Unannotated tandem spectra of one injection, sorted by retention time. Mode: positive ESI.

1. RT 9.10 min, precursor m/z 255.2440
m/z 255.243 = 100; 130.158 = 63; 156.139 = 12; 213.066 = 12; 185.136 = 10; 183.014 = 10; 214.923 = 10; 172.963 = 10; 156.095 = 10; 121.096 = 9; 226.917 = 9; 145.104 = 8; 177.009 = 8; 193.089 = 8; 215.890 = 8; 124.988 = 7; 191.976 = 7; 225.215 = 7; 172.939 = 7; 181.161 = 7; 212.947 = 7; 252.950 = 6; 237.209 = 6; 213.819 = 6; 214.093 = 5; 195.213 = 5; 183.173 = 5; 215.826 = 5.

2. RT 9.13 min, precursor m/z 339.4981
m/z 158.927 = 100; 225.086 = 94; 337.095 = 94; 332.184 = 90; 131.088 = 88; 247.949 = 88; 337.227 = 87; 95.081 = 85; 263.200 = 84; 214.180 = 83; 156.040 = 77; 161.130 = 75; 189.163 = 75; 212.111 = 75; 212.149 = 75; 119.081 = 74; 132.931 = 74; 218.998 = 74; 265.137 = 74; 337.176 = 74; 183.998 = 72; 213.075 = 72; 318.959 = 70; 128.106 = 68; 232.003 = 68; 217.196 = 62; 278.215 = 62; 281.190 = 62; 231.134 = 61; 283.106 = 59; 240.115 = 54; 193.119 = 52; 320.254 = 52; 204.090 = 49; 294.124 = 48; 296.299 = 48.

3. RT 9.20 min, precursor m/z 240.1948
m/z 240.194 = 100; 209.111 = 99; 205.092 = 88; 185.050 = 83; 105.070 = 81; 152.110 = 81; 218.116 = 81; 217.041 = 76; 219.034 = 73; 95.964 = 71; 139.001 = 71; 172.119 = 64; 189.103 = 62; 219.113 = 59; 183.111 = 58; 161.993 = 54; 181.105 = 53; 111.078 = 33.

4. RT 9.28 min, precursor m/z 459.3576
m/z 459.353 = 100; 394.923 = 21; 239.967 = 18; 430.865 = 16; 444.085 = 16; 171.117 = 16; 327.972 = 15; 436.997 = 15; 358.037 = 15; 374.047 = 15; 399.178 = 15; 401.958 = 15; 178.998 = 14; 439.484 = 13; 199.145 = 12; 236.983 = 12; 327.363 = 12; 163.071 = 12; 418.020 = 12; 173.130 = 12; 401.268 = 12; 400.312 = 11; 419.107 = 11; 418.321 = 11; 202.952 = 10; 333.175 = 10; 385.199 = 10; 406.155 = 10; 374.706 = 9; 397.089 = 9; 435.176 = 9; 316.016 = 9; 414.074 = 9; 251.841 = 9; 415.960 = 9; 340.925 = 8.

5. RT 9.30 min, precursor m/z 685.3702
m/z 365.136 = 100; 342.152 = 43; 343.224 = 37; 366.138 = 21; 341.210 = 16; 284.108 = 11; 343.157 = 8; 656.161 = 7; 367.144 = 7; 344.155 = 6; 463.505 = 6; 169.030 = 5; 542.626 = 5; 427.484 = 5; 259.173 = 4; 345.237 = 4; 585.932 = 4; 255.060 = 4; 324.070 = 4; 339.123 = 4; 683.334 = 4; 244.168 = 4; 177.107 = 4; 345.198 = 4; 236.989 = 4; 340.201 = 4; 367.026 = 4.

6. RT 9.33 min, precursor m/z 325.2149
m/z 310.310 = 100; 325.213 = 43; 323.199 = 13; 266.208 = 10; 260.074 = 10; 295.122 = 10; 210.186 = 10; 252.160 = 10; 243.053 = 10; 233.153 = 9; 307.247 = 9; 111.118 = 9; 201.938 = 9; 100.082 = 9; 257.120 = 9; 285.277 = 9; 302.089 = 9; 167.997 = 9; 240.927 = 9; 124.901 = 8; 188.920 = 8; 314.843 = 8; 262.938 = 8; 265.173 = 8; 162.135 = 8; 166.941 = 8; 171.138 = 8; 311.311 = 8; 300.672 = 7; 178.905 = 7; 247.016 = 7; 282.273 = 6; 286.262 = 6; 239.135 = 6; 286.239 = 5; 278.222 = 5.

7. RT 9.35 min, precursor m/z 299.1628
m/z 299.161 = 100; 257.246 = 15; 258.278 = 12; 131.092 = 9; 123.011 = 8; 239.237 = 8; 257.101 = 8; 208.993 = 8; 199.145 = 7; 201.133 = 7; 256.913 = 7; 117.067 = 7; 222.235 = 7; 237.139 = 7; 205.195 = 7; 162.969 = 6; 213.095 = 6; 223.182 = 6; 107.969 = 6; 197.095 = 6; 208.929 = 6; 169.152 = 6; 158.930 = 6; 273.192 = 6; 236.961 = 5; 152.105 = 5; 258.114 = 5; 170.101 = 5; 263.045 = 5; 170.000 = 5; 173.096 = 5; 283.210 = 5; 133.064 = 5; 153.120 = 5; 225.164 = 5; 202.941 = 5.

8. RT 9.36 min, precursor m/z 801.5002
m/z 801.493 = 100; 365.985 = 18; 703.356 = 17; 606.692 = 15; 478.479 = 14; 776.947 = 14; 586.997 = 14; 758.930 = 13; 797.372 = 13; 424.990 = 13; 346.222 = 12; 643.842 = 12; 447.266 = 12; 728.280 = 12; 167.096 = 12; 715.655 = 12; 523.717 = 11; 547.034 = 11; 520.252 = 11; 679.754 = 11; 135.002 = 10; 457.275 = 10; 523.248 = 10; 799.433 = 10; 557.985 = 10; 763.163 = 10; 729.123 = 10; 752.163 = 10; 799.655 = 10; 508.813 = 9; 569.292 = 9; 657.028 = 9; 498.074 = 9; 630.789 = 9; 601.219 = 9; 668.865 = 9.

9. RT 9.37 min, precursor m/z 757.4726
m/z 757.471 = 100; 720.983 = 8; 529.004 = 7; 486.259 = 6; 677.778 = 6; 447.897 = 6; 451.134 = 6; 710.595 = 6; 338.101 = 6; 393.216 = 5; 507.028 = 5; 482.025 = 5; 440.306 = 5; 155.062 = 5; 341.186 = 5; 601.005 = 5; 142.942 = 5; 323.010 = 5; 343.212 = 5; 465.174 = 5; 686.844 = 5; 716.022 = 5; 755.368 = 5; 755.885 = 5; 378.231 = 4; 620.857 = 4; 262.048 = 4; 497.213 = 4; 365.152 = 4; 643.746 = 4; 537.488 = 4; 329.126 = 4; 720.396 = 4; 338.844 = 4; 396.887 = 4; 469.821 = 4.

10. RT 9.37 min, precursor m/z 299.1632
m/z 299.161 = 100; 257.239 = 14; 261.124 = 12; 264.949 = 12; 241.189 = 12; 281.188 = 11; 163.084 = 11; 263.119 = 10; 172.043 = 9; 121.061 = 9; 275.258 = 9; 276.124 = 9; 203.142 = 8; 179.107 = 8; 217.158 = 8; 252.957 = 7; 170.106 = 7; 143.085 = 7; 282.186 = 7; 186.132 = 7; 157.101 = 7; 207.112 = 7; 241.154 = 7; 183.079 = 7; 220.160 = 7; 258.280 = 7; 198.130 = 6; 211.142 = 6; 259.280 = 6; 263.235 = 6; 156.092 = 6; 195.108 = 6; 297.176 = 6; 167.139 = 6; 232.925 = 6; 279.168 = 6.

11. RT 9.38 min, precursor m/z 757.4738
m/z 757.469 = 100; 233.068 = 9; 298.169 = 9; 290.935 = 9; 622.023 = 9; 741.850 = 9; 177.115 = 8; 276.151 = 8; 629.196 = 8; 733.908 = 8; 259.090 = 7; 694.019 = 7; 128.948 = 7; 336.047 = 7; 419.934 = 6; 754.544 = 6; 474.300 = 6; 735.435 = 6; 275.889 = 5; 419.213 = 5; 643.996 = 5; 690.804 = 5; 333.360 = 5; 712.719 = 5; 441.317 = 5; 547.863 = 5; 633.331 = 5; 732.006 = 5; 418.089 = 5; 584.285 = 5; 755.534 = 5; 754.058 = 5; 439.997 = 5; 441.267 = 5; 643.948 = 5; 685.359 = 5.

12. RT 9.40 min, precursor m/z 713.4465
m/z 713.442 = 100; 711.858 = 12; 243.122 = 9; 643.998 = 9; 475.250 = 9; 569.216 = 9; 379.157 = 8; 642.409 = 7; 640.302 = 7; 365.138 = 7; 525.321 = 7; 711.338 = 7; 243.150 = 7; 271.151 = 7; 355.226 = 7; 607.889 = 7; 323.192 = 6; 642.308 = 6; 307.206 = 6; 273.093 = 6; 445.840 = 6; 361.230 = 6; 602.850 = 6; 435.205 = 6; 633.446 = 6; 402.885 = 6; 486.224 = 6; 681.103 = 5; 358.893 = 5; 377.272 = 5; 676.908 = 5; 680.283 = 5; 691.405 = 5; 694.795 = 5; 343.214 = 5; 438.316 = 5.

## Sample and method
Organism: Actinomyces sp. XH001
Mass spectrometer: maXis
Sample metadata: material: biofilm extract
Title: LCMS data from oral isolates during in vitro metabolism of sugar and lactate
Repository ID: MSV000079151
